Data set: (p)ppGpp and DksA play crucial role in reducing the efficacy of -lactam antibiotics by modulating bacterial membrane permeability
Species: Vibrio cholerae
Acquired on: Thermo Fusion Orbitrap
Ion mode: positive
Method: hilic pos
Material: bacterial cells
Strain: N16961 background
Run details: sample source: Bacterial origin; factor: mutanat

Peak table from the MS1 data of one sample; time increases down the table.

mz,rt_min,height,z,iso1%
281.009,4.46,6.9e3,-,-
210.012,4.46,6.9e3,-,-
318.012,4.46,6.6e3,-,-
146.060,4.46,6.2e3,-,-
409.916,4.46,5.7e3,-,-
281.946,4.46,5.4e3,-,-
335.983,4.46,5.4e3,-,-
356.120,4.49,7.1e4,1,15
260.053,4.49,6.7e4,1,9
206.101,4.49,1.6e4,-,-
118.065,4.49,1.2e4,-,-
364.065,4.49,8.8e3,-,-
131.049,4.49,8.4e3,-,-
575.319,4.49,8.0e3,-,-
664.457,4.49,7.7e3,-,-
203.086,4.49,6.7e3,-,-
483.848,4.49,6.4e3,-,-
480.281,4.49,6.1e3,-,-
294.291,4.49,5.6e3,-,-
316.187,4.49,5.5e3,-,-
354.942,4.49,5.5e3,-,-
221.138,4.49,4.8e3,-,-
558.313,4.52,2.1e4,1,27
157.076,4.52,1.6e4,-,-
326.110,4.52,1.0e4,-,-
246.145,4.52,1.0e4,-,-
186.076,4.52,4.8e3,-,-
584.933,4.55,3.4e4,-,-
421.317,4.55,2.8e4,-,-
290.171,4.55,1.2e4,-,-
485.334,4.55,1.0e4,-,-
222.097,4.55,9.9e3,-,-
398.241,4.55,7.1e3,-,-
132.083,4.55,5.7e3,-,-
175.087,4.55,5.3e3,-,-
188.071,4.58,5.3e4,-,-
433.943,4.58,5.3e4,-,-
546.306,4.58,3.2e4,-,-
175.090,4.58,2.7e4,-,-
180.102,4.58,2.0e4,-,-
619.783,4.58,1.4e4,-,-
603.809,4.58,9.6e3,-,-
359.156,4.58,7.7e3,-,-
605.806,4.58,5.2e3,-,-
144.982,4.58,5.0e3,-,-
397.985,4.61,4.0e4,-,-
382.011,4.61,1.6e4,-,-
460.962,4.61,1.2e4,-,-
423.006,4.61,9.6e3,-,-
158.063,4.61,8.7e3,-,-
166.072,4.61,5.1e3,-,-
285.083,4.64,7.0e4,1,13
606.130,4.64,1.3e4,-,-
568.175,4.64,1.2e4,-,-
360.995,4.64,1.1e4,-,-
611.185,4.64,6.2e3,-,-
900.876,4.64,6.2e3,-,-
264.253,4.64,4.7e3,-,-
159.092,4.67,6.2e4,1,12
323.039,4.67,6.0e4,-,-
153.041,4.67,4.5e4,-,-
184.133,4.67,4.3e4,-,-
178.972,4.67,1.5e4,-,-
462.063,4.67,1.2e4,-,-
839.289,4.67,9.7e3,-,-
314.073,4.67,9.0e3,-,-
196.944,4.67,8.6e3,-,-
219.076,4.67,8.4e3,-,-
573.952,4.67,6.3e3,-,-
664.109,4.67,6.1e3,-,-
217.118,4.67,5.9e3,-,-
785.278,4.67,5.8e3,-,-
332.084,4.67,5.6e3,-,-
294.145,4.67,5.1e3,-,-
162.076,4.69,6.0e4,-,-
194.946,4.69,5.2e4,-,-
344.037,4.69,3.6e4,-,-
478.037,4.69,1.9e4,-,-
158.084,4.69,1.5e4,-,-
338.050,4.69,1.5e4,-,-
144.066,4.69,1.5e4,-,-
156.052,4.69,1.3e4,-,-
535.996,4.69,1.0e4,-,-
130.065,4.69,1.0e4,-,-
284.159,4.69,9.0e3,-,-
741.033,4.69,7.7e3,-,-
198.007,4.69,7.5e3,-,-
551.970,4.69,7.5e3,-,-
358.099,4.69,6.6e3,-,-
440.073,4.69,6.5e3,-,-
304.089,4.69,6.0e3,-,-
591.178,4.69,5.8e3,-,-
947.199,4.69,5.0e3,-,-
532.439,4.69,4.6e3,-,-
320.039,4.72,3.9e4,-,-
272.099,4.72,1.9e4,-,-
334.176,4.72,1.6e4,-,-
316.089,4.72,1.5e4,-,-
682.080,4.72,1.4e4,-,-
313.089,4.72,9.1e3,-,-
